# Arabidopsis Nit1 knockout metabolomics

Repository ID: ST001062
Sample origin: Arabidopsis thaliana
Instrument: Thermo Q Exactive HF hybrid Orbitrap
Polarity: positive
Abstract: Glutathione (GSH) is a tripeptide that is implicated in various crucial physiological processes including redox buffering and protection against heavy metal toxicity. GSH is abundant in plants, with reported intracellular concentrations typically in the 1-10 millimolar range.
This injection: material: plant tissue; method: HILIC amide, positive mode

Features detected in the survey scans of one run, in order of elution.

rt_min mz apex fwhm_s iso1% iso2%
4.86 105.4166 1.8e6 6 - -
4.86 60.0811 1.4e6 10 - -
4.86 100.1122 2.0e6 4 - -
4.87 102.8222 1.4e6 7 - -
4.88 104.0870 2.7e6 3 - -
4.89 188.1283 1.8e6 14 - -
4.89 104.1274 1.8e6 4 - -
4.89 191.1433 1.7e6 12 - -
4.89 104.1152 1.5e6 6 - -
4.89 284.1707 6.8e6 6 12 -
4.89 354.1763 3.5e6 3 - -
4.89 124.1122 2.8e6 5 - -
4.89 481.1348 2.2e6 4 15 -
4.89 223.1019 2.0e6 4 - -
4.89 600.2292 1.8e6 3 22 -
4.89 464.1082 1.3e6 4 - -
4.89 526.1925 1.2e6 7 - -
4.91 267.1442 4.7e6 5 10 -
4.91 114.0663 3.3e6 5 - -
4.92 326.1238 7.3e6 5 16 2
4.92 720.5546 2.5e6 6 42 11
4.92 516.1805 2.4e6 5 35 -
4.92 204.0877 2.3e6 5 - -
4.92 289.1261 1.5e6 6 - -
4.93 207.0655 3.2e6 6 13 -
4.93 84.0445 1.1e6 8 - -
4.94 371.1454 3.5e6 5 18 -
4.94 207.1054 3.4e6 4 10 3
4.94 192.0657 2.4e6 5 13 -
4.94 189.0947 2.1e6 5 9 -
4.94 156.1021 1.3e6 6 - -
4.95 231.1342 2.0e6 5 - -
4.95 141.0660 6.9e6 5 8 -
4.96 100.1122 4.1e6 3 8 -
4.96 175.1484 1.9e6 3 16 -
4.96 92.0370 1.3e6 5 - -
4.97 100.0758 8.5e6 13 - -
4.97 153.1275 3.1e6 8 - -
4.97 314.1813 1.9e6 4 - -
4.97 343.1756 1.3e6 5 20 -
4.97 308.1325 1.2e6 5 - -
4.97 319.1367 1.2e6 3 - -
4.97 142.0977 1.1e6 7 - -
4.98 303.1272 1.5e6 3 - -
4.98 275.0765 1.4e6 4 - -
4.98 190.1263 1.4e6 3 - -
5.00 177.0660 3.0e6 11 - -
5.00 106.1137 4.0e6 5 - -
5.01 104.3992 4.4e6 2 - -
5.01 102.8210 3.9e6 3 - -
5.01 105.4166 3.8e6 5 - -
5.02 138.1278 5.2e6 3 - -
5.02 103.8152 4.7e6 3 - -
5.02 207.2070 3.1e6 3 - -
5.02 60.0810 2.2e6 5 - -
5.03 478.1241 5.4e6 2 9 -
5.03 416.4331 5.2e6 5 - -
5.03 218.1034 4.5e6 3 - -
5.03 104.4004 3.5e6 5 - -
5.03 141.0005 2.1e6 38 - -
5.03 570.2187 1.9e6 5 - -
5.03 170.0999 1.4e6 3 - -
5.04 104.1263 8.6e6 5 - -
5.04 104.0865 4.7e6 3 - -
5.04 108.1321 1.3e6 3 - -
5.04 232.1199 1.3e6 6 - -
5.05 102.8220 2.9e6 2 - -
5.05 526.1923 1.3e6 4 - -
5.06 112.0758 7.4e6 2 - -
5.06 474.2338 3.7e6 3 24 -
5.06 342.1164 3.4e6 3 25 -
5.06 373.1287 2.7e6 4 - -
5.06 191.1433 2.0e6 3 - -
5.06 92.0369 1.2e6 2 - -
5.06 600.2291 1.1e6 3 - -
5.07 85.0761 1.5e6 2 - -
5.07 133.1014 1.3e6 3 - -
5.07 146.9804 1.3e6 13 - -
5.08 400.2367 1.2e6 4 - -
5.10 496.1060 7.4e6 5 24 -
5.10 175.1153 4.2e6 5 15 -
5.10 513.1327 2.8e6 5 19 -
5.10 480.0827 1.1e6 5 - -
5.10 189.0483 1.5e6 4 - -
5.12 117.0574 3.7e6 5 12 -
5.12 177.0483 3.2e6 5 5 -
5.12 319.1445 2.0e6 4 - -
5.12 160.0852 1.7e6 6 - -
5.12 140.0707 6.1e6 7 8 -
5.12 116.0707 5.6e6 7 7 43
5.12 579.1715 5.0e6 4 31 8
5.12 433.1134 1.4e6 4 23 -
5.12 516.1805 1.3e6 6 - -
5.13 176.1106 3.6e6 3 - -
5.14 365.1923 8.1e6 4 18 2
5.14 196.0463 7.8e6 3 6 9
5.14 70.0653 7.1e6 3 5 -
5.14 364.1717 1.7e6 4 - -
5.15 124.1122 2.8e6 2 13 -
5.16 204.0877 3.2e6 3 9 8
